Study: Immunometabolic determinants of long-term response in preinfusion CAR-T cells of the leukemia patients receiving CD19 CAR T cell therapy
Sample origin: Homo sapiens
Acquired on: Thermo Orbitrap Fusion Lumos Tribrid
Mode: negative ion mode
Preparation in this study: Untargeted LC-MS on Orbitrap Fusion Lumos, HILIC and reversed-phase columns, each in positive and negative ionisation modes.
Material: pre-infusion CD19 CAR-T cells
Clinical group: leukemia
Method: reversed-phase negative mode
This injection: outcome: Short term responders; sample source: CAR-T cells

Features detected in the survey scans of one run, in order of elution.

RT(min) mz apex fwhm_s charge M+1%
11.24 851.594 7.9e4 17 - -
11.24 751.020 5.9e4 5 - -
11.24 659.015 5.8e4 3 - -
11.24 595.411 5.0e4 8 - -
11.24 541.032 4.5e4 16 - -
11.27 202.124 1.7e5 7 - -
11.27 613.013 8.0e4 21 - -
11.27 599.015 6.2e4 13 - -
11.27 397.031 4.8e4 9 - -
11.27 445.032 4.4e4 11 - -
11.27 483.028 4.4e4 6 - -
11.28 286.995 6.7e4 19 - -
11.28 715.040 5.0e4 7 - -
11.29 202.049 3.4e5 3 - -
11.29 202.106 3.4e5 4 - -
11.29 202.032 2.4e5 4 - -
11.29 808.313 2.4e5 6 - -
11.29 178.292 1.4e5 3 - -
11.29 201.908 1.3e5 6 - -
11.29 353.024 4.6e4 20 - -
11.29 481.030 4.6e4 14 - -
11.30 194.907 1.0e5 8 - -
11.30 464.982 4.4e4 6 - -
11.31 116.921 2.0e5 2 - -
11.31 581.026 5.1e4 7 - -
11.31 173.926 4.9e4 11 - -
11.33 201.352 2.4e5 6 - -
11.33 202.810 2.2e5 6 - -
11.33 202.000 2.1e5 6 - -
11.33 202.112 1.7e5 5 - -
11.33 232.985 8.1e4 39 - -
11.33 625.013 6.6e4 12 - -
11.33 621.000 5.8e4 10 - -
11.33 542.990 5.7e4 5 - -
11.33 145.051 4.5e4 28 - -
11.33 857.042 4.4e4 9 - -
11.33 418.979 4.4e4 5 - -
11.38 725.044 5.6e4 8 - -
11.38 803.034 5.3e4 7 - -
11.38 574.997 5.1e4 10 - -
11.38 807.046 5.0e4 16 - -
11.38 270.982 4.5e4 5 - -
11.41 808.312 1.4e5 5 - -
11.41 118.927 9.8e4 13 - -
11.44 194.907 1.2e5 7 - -
11.46 202.115 9.0e4 7 - -
11.46 255.027 4.9e4 12 - -
11.47 637.012 9.7e4 51 - -
11.47 733.030 7.4e4 6 - -
11.47 775.041 5.1e4 11 - -
11.47 253.011 4.9e4 35 - -
11.47 584.999 4.7e4 11 - -
11.47 693.037 4.6e4 7 - -
11.47 369.017 4.6e4 4 - -
11.47 551.015 4.4e4 5 - -
11.48 665.007 1.3e5 4 - -
11.48 605.006 1.1e5 19 - -
11.48 897.600 1.1e5 4 1 67
11.48 118.927 1.0e5 3 - -
11.48 851.594 9.8e4 3 1 85
11.48 697.012 9.7e4 12 - -
11.48 698.912 9.5e4 13 - -
11.48 701.025 7.9e4 40 - -
11.48 765.036 7.5e4 10 - -
11.48 504.994 7.4e4 20 - -
11.48 655.003 6.7e4 23 - -
11.48 559.022 6.7e4 19 - -
11.48 569.006 6.6e4 7 - -
11.48 564.993 6.0e4 15 - -
11.48 685.013 5.9e4 8 - -
11.48 410.163 5.9e4 9 - -
11.48 576.993 5.8e4 5 - -
11.48 715.039 5.6e4 8 - -
11.48 297.153 5.5e4 5 - -
11.48 663.011 5.4e4 11 - -
11.48 379.216 5.4e4 9 - -
11.48 473.025 5.2e4 26 - -
11.48 609.019 5.1e4 10 - -
11.48 607.003 5.1e4 5 - -
11.48 282.982 4.9e4 17 - -
11.48 365.024 4.9e4 16 - -
11.48 364.986 4.6e4 11 - -
11.52 101.934 2.7e5 13 - -
11.56 101.934 2.8e5 14 - -
11.56 265.148 1.0e5 6 - -
11.56 242.988 7.4e4 12 - -
11.56 171.008 6.4e4 14 - -
11.56 581.027 4.5e4 4 - -
11.57 719.014 8.5e4 15 - -
11.57 729.019 8.4e4 9 - -
11.57 224.996 8.4e4 16 - -
11.57 898.602 8.1e4 4 - -
11.57 687.009 7.8e4 9 - -
11.57 857.040 7.5e4 7 - -
11.57 747.010 7.3e4 7 - -
11.57 631.004 6.7e4 18 - -
11.57 498.984 6.5e4 22 - -
11.57 597.000 5.9e4 3 - -
11.57 119.947 5.6e4 9 - -
11.57 369.036 5.5e4 6 - -
11.57 576.993 5.4e4 5 - -
11.57 627.010 5.1e4 11 - -
11.57 459.028 4.4e4 10 - -
11.59 727.025 5.9e4 6 - -
11.59 737.007 5.7e4 3 - -
11.59 556.987 5.6e4 6 - -
11.61 116.921 2.9e5 30 - -
11.61 118.927 1.1e5 18 - -
11.63 751.021 7.9e4 15 - -
11.64 733.033 7.2e4 4 - -
11.64 621.000 6.1e4 13 - -
11.65 779.016 1.0e5 14 - -
11.65 635.017 1.0e5 3 - -
11.65 622.997 9.7e4 11 - -
11.65 224.996 9.6e4 2 - -
11.65 747.012 9.4e4 5 - -
11.65 761.025 9.0e4 13 - -
11.65 811.024 8.9e4 9 - -
11.65 633.000 8.5e4 15 - -
11.65 783.029 7.2e4 11 - -
11.65 591.011 6.9e4 3 - -
11.65 520.987 5.9e4 8 - -
11.65 379.216 5.9e4 9 - -
11.65 873.045 5.5e4 9 - -
11.65 543.030 5.3e4 6 - -
11.65 578.990 4.9e4 7 - -
11.66 201.682 3.3e5 2 - -
11.66 697.013 8.4e4 4 - -
11.66 131.035 5.4e4 6 - -
11.66 541.032 5.1e4 7 - -
11.66 331.022 5.1e4 17 - -
11.67 202.029 1.9e5 10 - -
11.67 202.118 1.7e5 3 - -
11.67 232.985 8.8e4 6 - -
11.67 613.014 8.2e4 6 - -
11.67 627.009 6.0e4 7 - -
11.67 483.028 5.2e4 6 - -
11.69 311.014 7.2e4 12 - -
11.70 663.013 6.1e4 5 - -
11.71 202.038 3.0e5 4 - -
11.71 202.141 1.1e5 4 - -
11.71 139.001 7.3e4 6 - -
11.71 554.990 6.0e4 4 - -
11.71 140.997 5.0e4 4 - -
11.73 289.011 1.5e5 10 - -
11.73 377.024 5.4e4 3 - -
11.73 380.983 5.2e4 3 - -
11.73 737.007 4.6e4 3 - -
11.75 557.027 7.0e4 3 - -
11.76 255.027 6.9e4 13 - -
11.77 257.006 1.7e5 18 - -
11.77 305.024 1.2e5 15 - -
11.77 551.037 1.1e5 10 - -
11.77 605.029 9.1e4 4 - -
11.77 601.034 7.6e4 14 - -
11.77 299.014 7.5e4 21 - -
11.78 410.163 3.0e5 4 - -
11.78 399.010 3.0e5 13 - -
11.78 465.001 2.4e5 9 - -
11.78 247.001 2.2e5 22 - -
11.78 210.986 1.8e5 8 - -
11.78 315.009 1.8e5 15 - -
11.78 202.125 1.6e5 7 - -
11.78 301.011 1.5e5 19 - -
11.78 441.020 1.5e5 14 - -
11.78 313.011 1.4e5 11 - -
11.78 271.002 1.4e5 12 - -
11.78 645.022 1.0e5 4 - -
11.79 260.983 3.1e5 10 - -
11.79 328.987 2.5e5 12 - -
11.79 497.007 1.9e5 13 - -
11.79 292.988 1.8e5 13 - -
11.79 260.998 1.7e5 12 - -
11.79 387.027 1.7e5 18 - -
11.79 387.009 1.7e5 15 - -
11.79 146.000 1.5e5 6 - -
11.79 252.991 1.4e5 12 - -
11.79 185.912 1.4e5 23 - -
11.79 413.025 1.4e5 15 - -
11.79 561.020 1.3e5 13 - -
11.79 320.982 1.1e5 11 - -
11.79 279.007 1.1e5 14 - -
11.79 579.031 1.1e5 9 - -
11.79 397.031 8.1e4 16 - -
11.79 430.981 7.9e4 8 - -
11.79 379.021 7.6e4 4 - -
11.80 317.006 2.6e5 13 - -
11.80 405.000 2.0e5 10 - -
11.80 303.008 1.7e5 12 - -
11.80 493.014 1.7e5 15 - -
11.80 265.011 1.7e5 12 - -
11.80 412.989 1.7e5 11 - -
11.80 361.012 1.7e5 15 - -
11.80 281.003 1.6e5 12 - -
11.80 356.982 1.5e5 10 - -
11.80 295.001 1.5e5 15 - -
11.80 332.983 1.4e5 5 - -
11.80 206.987 1.3e5 13 - -
11.80 451.022 1.3e5 14 - -
11.80 240.975 1.2e5 6 - -
11.80 267.007 1.2e5 21 - -
11.80 252.975 1.1e5 10 - -
11.80 353.025 1.0e5 12 - -
11.80 310.979 1.0e5 10 - -
11.80 574.998 9.3e4 12 - -
11.81 373.012 3.4e5 16 - -
11.81 332.999 3.4e5 11 - -
11.81 348.994 3.2e5 11 - -
11.81 405.018 3.0e5 11 - -
11.81 455.016 2.8e5 12 - -
11.81 304.987 2.7e5 11 - -
11.81 283.001 2.7e5 14 - -
11.81 453.019 2.6e5 8 - -
11.81 499.005 2.6e5 11 - -
11.81 381.000 2.6e5 12 - -
11.81 383.015 2.5e5 16 - -
11.81 442.998 2.4e5 11 - -
11.81 401.900 2.4e5 8 - -
11.81 410.991 2.2e5 11 - -
11.81 310.996 2.2e5 13 - -
11.81 400.988 2.2e5 11 - -
11.81 214.994 2.1e5 18 - -
11.81 372.994 2.0e5 10 - -
11.81 158.988 1.9e5 11 - -
11.81 288.993 1.9e5 14 - -
11.81 395.015 1.9e5 19 - -
11.81 385.012 1.8e5 14 - -
11.81 302.989 1.8e5 15 - -
11.81 334.978 1.8e5 10 - -
11.81 545.008 1.8e5 9 - -
11.81 377.006 1.8e5 15 - -
11.81 428.982 1.7e5 10 - -
11.81 381.019 1.7e5 14 - -
11.81 312.992 1.7e5 12 - -
11.81 256.986 1.7e5 10 - -
11.81 460.989 1.6e5 11 - -
11.81 390.986 1.6e5 12 - -
11.81 409.013 1.6e5 13 - -
11.81 329.006 1.6e5 15 - -
11.81 238.981 1.5e5 10 - -
11.81 535.024 1.4e5 11 - -
11.81 469.031 1.3e5 11 - -
11.81 269.004 1.3e5 10 - -
11.81 262.979 1.3e5 10 - -
11.82 367.003 3.5e5 11 - -
11.82 384.995 3.5e5 12 - -
11.82 466.998 3.5e5 10 - -
11.82 408.994 3.5e5 11 - -
11.82 274.996 3.5e5 13 - -
11.82 406.998 3.4e5 10 - -
11.82 382.997 3.4e5 11 - -
11.82 458.992 3.4e5 9 - -
11.82 142.993 3.3e5 11 - -
11.82 350.990 3.3e5 11 - -
11.82 531.011 3.3e5 11 - -
11.82 386.991 3.3e5 12 - -
11.82 186.999 3.3e5 10 - -
11.82 118.005 3.3e5 8 - -
11.82 339.009 3.3e5 13 - -
11.82 360.994 3.2e5 10 - -
11.82 204.988 3.2e5 8 - -
11.82 307.002 3.2e5 16 - -
11.82 411.010 3.2e5 7 - -
11.82 316.987 3.1e5 14 - -
11.82 439.004 3.1e5 11 - -
11.82 429.001 3.1e5 10 - -
11.82 240.991 3.0e5 13 - -
11.82 523.004 3.0e5 11 - -
11.82 298.996 3.0e5 11 - -
11.82 246.984 3.0e5 9 - -
11.82 161.011 3.0e5 12 - -
11.82 209.004 3.0e5 16 - -
11.82 436.988 3.0e5 11 - -
11.82 370.996 3.0e5 12 - -
11.82 481.014 3.0e5 12 - -
11.82 352.988 3.0e5 11 - -
11.82 456.995 2.9e5 10 - -
11.82 431.016 2.9e5 12 - -
11.82 490.998 2.9e5 9 - -
11.82 186.983 2.9e5 9 - -
11.82 365.006 2.9e5 10 - -
11.82 432.995 2.9e5 10 - -
11.82 231.944 2.9e5 9 - -
11.82 461.007 2.9e5 8 - -
11.82 505.013 2.9e5 11 - -
11.82 178.293 2.9e5 6 - -
11.82 230.987 2.8e5 10 - -
11.82 344.982 2.8e5 9 - -
11.82 354.985 2.8e5 10 - -
11.82 393.000 2.8e5 11 - -
11.82 430.997 2.8e5 11 - -
11.82 318.984 2.8e5 10 - -
11.82 366.985 2.8e5 11 - -
11.82 320.999 2.7e5 14 - -
11.82 463.004 2.7e5 11 - -
11.82 475.004 2.7e5 10 - -
11.82 154.993 2.7e5 11 - -
11.82 152.997 2.7e5 11 - -
11.82 349.013 2.7e5 11 - -
11.82 444.995 2.7e5 12 - -
11.82 435.009 2.7e5 12 - -
11.82 234.984 2.6e5 10 - -
11.82 396.995 2.6e5 11 - -
11.82 286.996 2.6e5 8 - -
11.82 322.995 2.6e5 7 - -
11.82 468.994 2.6e5 12 - -
11.82 515.016 2.6e5 10 - -
11.82 487.021 2.6e5 11 - -
11.82 224.996 2.6e5 7 - -
11.82 161.914 2.6e5 13 - -
11.82 425.007 2.6e5 9 - -
11.82 201.000 2.6e5 12 - -
11.82 371.016 2.5e5 12 - -
11.82 501.001 2.5e5 11 - -
11.82 427.004 2.5e5 10 - -
11.82 563.017 2.5e5 11 - -
11.82 565.014 2.5e5 10 - -
11.82 447.010 2.5e5 11 - -
11.82 479.016 2.5e5 10 - -
11.82 342.985 2.5e5 10 - -
11.82 521.008 2.5e5 10 - -
11.82 477.001 2.4e5 11 - -
11.82 454.998 2.4e5 11 - -
11.82 345.000 2.4e5 10 - -
11.82 208.984 2.4e5 12 - -
11.82 368.981 2.4e5 9 - -
11.82 241.011 2.4e5 24 - -
11.82 467.016 2.3e5 11 - -
11.82 465.019 2.3e5 12 - -
11.82 480.994 2.3e5 10 - -
11.82 379.003 2.3e5 13 - -
11.82 495.030 2.3e5 10 - -
11.82 388.988 2.3e5 10 - -
11.82 278.989 2.3e5 12 - -
11.82 511.004 2.3e5 9 - -
11.82 394.998 2.3e5 12 - -
11.82 489.001 2.3e5 12 - -
11.82 403.022 2.3e5 9 - -
11.82 529.014 2.3e5 11 - -
11.82 463.023 2.3e5 14 - -
11.82 407.015 2.3e5 9 - -
11.82 343.002 2.3e5 13 - -
11.82 353.005 2.2e5 13 - -
11.82 414.986 2.2e5 10 - -
11.82 236.996 2.2e5 8 - -
11.82 322.979 2.2e5 9 - -
11.82 514.998 2.2e5 11 - -
11.82 507.010 2.2e5 10 - -
11.82 284.998 2.2e5 18 - -
11.82 362.992 2.2e5 11 - -
11.82 340.987 2.2e5 10 - -
11.82 495.010 2.2e5 13 - -
11.82 233.005 2.1e5 12 - -
11.82 250.979 2.1e5 9 - -
11.82 305.004 2.1e5 12 - -
11.82 448.988 2.1e5 11 - -
11.82 338.990 2.1e5 11 - -
11.82 272.998 2.1e5 15 - -
11.82 232.985 2.1e5 5 - -
11.82 378.985 2.1e5 10 - -
11.82 363.009 2.1e5 12 - -
11.82 477.019 2.0e5 11 - -
11.82 392.983 2.0e5 10 - -
11.82 223.000 2.0e5 17 - -
11.82 459.011 2.0e5 14 - -
11.82 443.016 2.0e5 12 - -
11.82 484.989 2.0e5 10 - -
11.82 190.994 2.0e5 14 - -
11.82 446.992 2.0e5 10 - -
11.82 272.981 2.0e5 11 - -
11.82 128.997 1.9e5 13 - -
11.82 316.922 1.9e5 6 - -
11.82 284.981 1.9e5 13 - -
11.82 355.002 1.9e5 14 - -
11.82 321.018 1.9e5 12 - -
11.82 222.984 1.9e5 11 - -
11.82 470.992 1.9e5 11 - -
11.82 525.020 1.8e5 10 - -
11.82 404.982 1.8e5 10 - -
11.82 575.017 1.8e5 11 - -
11.82 547.005 1.8e5 12 - -
11.82 245.003 1.8e5 13 - -
11.82 535.004 1.8e5 11 - -
11.82 196.986 1.8e5 8 - -
11.82 346.978 1.7e5 9 - -
11.82 135.971 1.7e5 7 - -
11.82 347.015 1.7e5 10 - -
11.82 394.979 1.7e5 9 - -
11.82 417.018 1.7e5 11 - -
11.82 335.015 1.7e5 13 - -
11.82 537.001 1.7e5 12 - -
11.82 364.988 1.7e5 12 - -
11.82 447.028 1.6e5 12 - -
11.82 491.017 1.6e5 12 - -
11.82 527.017 1.6e5 14 - -
11.82 593.008 1.6e5 4 - -
11.82 345.017 1.6e5 15 - -
11.82 506.992 1.6e5 10 - -
11.82 489.020 1.6e5 11 - -
11.82 519.011 1.6e5 10 - -
